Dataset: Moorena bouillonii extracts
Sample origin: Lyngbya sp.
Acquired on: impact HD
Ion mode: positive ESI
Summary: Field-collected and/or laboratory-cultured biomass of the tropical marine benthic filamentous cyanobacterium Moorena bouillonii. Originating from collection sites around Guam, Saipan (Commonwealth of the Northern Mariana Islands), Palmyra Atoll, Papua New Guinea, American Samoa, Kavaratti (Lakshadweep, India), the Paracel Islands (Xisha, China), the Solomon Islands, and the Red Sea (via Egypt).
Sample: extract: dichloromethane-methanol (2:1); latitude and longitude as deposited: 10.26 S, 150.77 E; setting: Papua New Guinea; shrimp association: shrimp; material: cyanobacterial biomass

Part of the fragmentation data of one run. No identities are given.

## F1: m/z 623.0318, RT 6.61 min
289.931:0.047
331.944:0.088
351.951:0.059
393.964:0.155
413.970:0.109
415.967:0.102
455.982:0.148
457.979:0.054
475.990:0.150
477.986:0.300
540.004:0.820
541.006:0.091
558.016:0.256
623.031:1.000

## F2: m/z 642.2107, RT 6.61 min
223.047:0.225
225.028:0.149
237.064:0.810
238.064:0.173
266.985:0.102
281.037:0.127
284.998:0.386
285.998:0.098
299.050:0.507
300.051:0.130
301.049:0.087
341.008:0.086
355.061:1.000
356.062:0.320
357.059:0.232
359.020:0.224
360.022:0.099
371.093:0.146

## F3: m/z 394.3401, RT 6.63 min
134.072:0.150
135.075:0.016
322.243:0.023
323.250:0.034
324.253:0.008
394.340:1.000

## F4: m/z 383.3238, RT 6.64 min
69.036:0.198
81.038:0.076
97.035:0.692
98.039:0.048
107.057:0.040
109.037:1.000
110.040:0.085
111.089:0.263
121.039:0.043
123.054:0.131
135.092:0.038
147.092:0.047
159.095:0.050
253.182:0.039
271.192:0.073
365.312:0.040
381.310:0.042
383.323:0.411

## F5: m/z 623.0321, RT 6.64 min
289.931:0.041
331.944:0.087
351.951:0.051
353.948:0.036
393.964:0.180
413.971:0.099
415.967:0.097
455.984:0.142
457.978:0.049
475.990:0.163
477.985:0.296
540.004:0.776
541.007:0.085
558.015:0.274
623.032:1.000

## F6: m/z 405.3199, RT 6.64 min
95.055:0.014
109.074:0.019
121.072:0.014
123.092:0.014
161.111:0.013
171.095:0.017
263.141:0.156
264.144:0.020
267.200:0.015
319.206:0.023
333.223:0.052
334.231:0.486
335.234:0.163
348.250:0.012
402.366:0.014
403.278:0.015
403.312:0.021
405.320:1.000

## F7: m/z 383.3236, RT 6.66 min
69.036:0.205
81.038:0.074
95.056:0.043
97.035:0.634
98.038:0.055
109.037:1.000
110.041:0.073
111.089:0.262
123.054:0.092
135.092:0.035
145.078:0.045
147.093:0.039
159.093:0.057
163.090:0.036
253.180:0.049
271.192:0.072
365.312:0.037
383.324:0.458

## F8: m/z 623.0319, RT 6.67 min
289.930:0.065
331.943:0.099
351.952:0.066
353.947:0.037
393.964:0.164
413.971:0.112
415.967:0.101
455.982:0.157
457.979:0.044
475.990:0.181
477.985:0.332
540.004:0.878
541.005:0.097
558.014:0.265
623.031:1.000

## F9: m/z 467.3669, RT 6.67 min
81.037:0.012
95.056:0.025
107.056:0.015
109.073:0.021
147.092:0.013
174.994:0.140
177.064:0.013
193.010:0.011
217.104:0.012
231.122:0.017
257.256:0.012
427.355:0.010
464.302:0.011
464.355:0.075
465.241:0.020
465.313:0.023
465.364:0.236
467.367:1.000

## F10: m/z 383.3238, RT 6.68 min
69.036:0.209
81.038:0.067
95.056:0.048
97.035:0.727
98.039:0.047
109.037:1.000
110.040:0.071
111.089:0.250
123.054:0.124
133.076:0.038
147.093:0.043
159.095:0.041
175.128:0.034
213.146:0.034
253.181:0.044
255.197:0.044
271.193:0.067
383.324:0.435

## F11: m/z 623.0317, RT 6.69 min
287.936:0.040
289.932:0.061
290.914:0.036
331.945:0.099
351.952:0.069
353.948:0.041
393.964:0.196
413.970:0.110
415.966:0.118
455.983:0.173
457.979:0.052
475.989:0.183
477.985:0.333
478.983:0.039
540.004:0.883
541.006:0.087
558.015:0.285
623.031:1.000

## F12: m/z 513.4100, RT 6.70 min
174.993:0.008
193.101:0.150
194.105:0.008
236.071:0.010
237.093:0.021
251.030:0.005
456.346:0.009
469.377:0.005
475.350:0.053
476.353:0.008
510.382:0.006
511.395:0.145
513.410:1.000

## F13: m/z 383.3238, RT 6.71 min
69.036:0.194
79.021:0.033
81.038:0.076
95.056:0.051
97.035:0.776
98.039:0.045
109.037:1.000
110.040:0.071
111.089:0.243
123.055:0.128
133.076:0.035
145.077:0.043
147.093:0.040
161.111:0.033
213.145:0.032
253.181:0.033
271.192:0.074
383.323:0.373

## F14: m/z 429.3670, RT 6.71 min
109.073:0.046
137.072:0.054
149.073:0.122
163.090:0.200
165.069:1.000
166.073:0.141
173.076:0.042
175.092:0.079
177.070:0.173
177.108:0.043
187.092:0.040
191.087:0.177
201.111:0.045
205.104:0.163
206.109:0.041
219.121:0.085
233.138:0.060
429.367:0.118

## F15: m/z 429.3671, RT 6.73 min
95.055:0.040
109.072:0.034
135.056:0.045
137.072:0.048
149.072:0.136
163.090:0.189
165.070:1.000
166.073:0.123
173.110:0.051
175.091:0.050
177.071:0.170
177.106:0.038
191.087:0.170
201.109:0.042
205.105:0.169
219.120:0.086
233.138:0.044
429.368:0.147

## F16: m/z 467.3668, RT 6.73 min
121.074:0.010
161.109:0.009
174.995:0.033
189.108:0.024
203.088:0.024
203.123:0.017
216.097:0.016
217.105:0.055
218.108:0.016
231.122:0.038
239.070:0.011
256.249:0.018
257.254:0.019
339.339:0.011
439.335:0.031
464.360:0.037
465.366:0.077
467.367:1.000

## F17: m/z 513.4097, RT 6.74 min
109.072:0.008
193.101:0.164
194.102:0.012
236.075:0.020
237.094:0.023
251.033:0.059
377.177:0.009
438.327:0.008
456.346:0.017
469.330:0.008
475.350:0.034
476.354:0.013
483.365:0.008
484.373:0.013
510.376:0.009
510.414:0.009
511.393:0.160
513.409:1.000

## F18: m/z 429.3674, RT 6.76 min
135.056:0.034
137.071:0.060
149.073:0.133
159.094:0.038
163.090:0.191
165.069:1.000
166.073:0.118
173.111:0.032
175.091:0.072
177.070:0.194
177.107:0.032
187.091:0.041
191.087:0.166
201.109:0.042
205.104:0.182
219.121:0.096
233.137:0.047
429.368:0.120

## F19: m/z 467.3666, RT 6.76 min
109.073:0.011
121.074:0.006
177.070:0.007
203.088:0.010
203.124:0.008
205.101:0.006
217.105:0.019
231.122:0.014
256.249:0.016
257.251:0.019
324.207:0.006
339.334:0.019
340.338:0.006
439.335:0.026
440.335:0.013
464.354:0.027
465.367:0.043
467.366:1.000

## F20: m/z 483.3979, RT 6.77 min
95.055:0.029
105.042:0.011
107.057:0.014
109.073:0.013
121.037:0.013
133.076:0.012
174.996:0.049
177.066:0.013
386.340:0.011
398.331:0.011
408.331:0.012
455.344:0.015
456.380:0.023
480.385:0.059
481.271:0.010
481.382:0.115
481.447:0.023
483.399:1.000

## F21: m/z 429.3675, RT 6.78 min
135.055:0.040
137.072:0.054
139.087:0.033
149.073:0.121
163.090:0.178
165.069:1.000
166.073:0.109
175.091:0.068
177.070:0.185
177.106:0.036
187.092:0.042
191.087:0.176
201.109:0.043
203.110:0.032
205.104:0.162
219.121:0.079
233.138:0.052
429.366:0.111

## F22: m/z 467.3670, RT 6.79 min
176.027:0.008
194.099:0.012
203.124:0.006
205.102:0.006
217.107:0.016
218.109:0.006
231.123:0.020
232.126:0.008
256.248:0.007
257.254:0.010
339.338:0.009
356.157:0.006
427.352:0.006
439.332:0.028
440.337:0.011
464.355:0.016
465.365:0.039
467.366:1.000

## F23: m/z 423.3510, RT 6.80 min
95.056:0.164
107.057:0.154
109.073:0.151
114.100:1.000
119.059:0.102
121.075:0.120
123.090:0.176
135.093:0.158
137.108:0.129
147.093:0.125
149.110:0.137
161.110:0.115
175.127:0.120
203.161:0.107
217.177:0.103
312.221:0.817
313.223:0.119
421.342:0.139

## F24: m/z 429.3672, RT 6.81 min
121.075:0.074
135.056:0.045
137.071:0.063
139.087:0.100
149.072:0.145
163.090:0.198
165.070:1.000
166.073:0.137
175.091:0.076
177.071:0.189
185.097:0.077
191.087:0.180
201.108:0.052
203.109:0.073
205.104:0.182
219.121:0.092
233.138:0.054
429.367:0.149

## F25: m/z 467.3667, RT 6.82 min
83.054:0.007
109.073:0.008
176.026:0.015
177.069:0.006
217.104:0.010
231.119:0.010
256.249:0.016
257.252:0.012
338.333:0.008
339.339:0.010
356.158:0.028
357.165:0.007
439.338:0.028
464.291:0.007
464.350:0.014
465.241:0.009
465.364:0.044
467.366:1.000

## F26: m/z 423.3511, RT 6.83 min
95.056:0.108
107.058:0.101
109.073:0.214
111.016:0.090
114.100:0.561
121.074:0.143
123.090:0.097
133.077:0.120
135.092:0.137
139.088:0.113
147.093:0.099
149.109:0.140
161.111:0.096
175.128:0.103
200.088:0.151
203.162:0.098
312.221:1.000
313.225:0.207

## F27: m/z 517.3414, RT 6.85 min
251.032:1.000
252.036:0.159
269.043:0.027
299.049:0.020
377.180:0.170
378.181:0.024
515.390:0.247

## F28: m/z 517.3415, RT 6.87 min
85.069:0.026
251.032:1.000
252.036:0.129
299.050:0.022
377.180:0.170
378.184:0.043
514.418:0.021
515.389:0.225
517.343:0.022

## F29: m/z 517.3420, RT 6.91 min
135.092:0.022
163.089:0.027
251.032:1.000
252.037:0.168
299.049:0.042
377.178:0.137
378.183:0.036
477.370:0.031
515.371:0.324

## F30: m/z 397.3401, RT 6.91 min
69.036:0.236
81.038:0.082
83.054:0.180
97.035:0.738
98.038:0.063
109.037:1.000
110.041:0.102
121.073:0.062
123.054:0.130
125.107:0.086
133.075:0.091
134.069:0.125
135.091:0.093
157.078:0.073
271.190:0.094
394.339:0.448
395.338:0.705
397.339:0.517
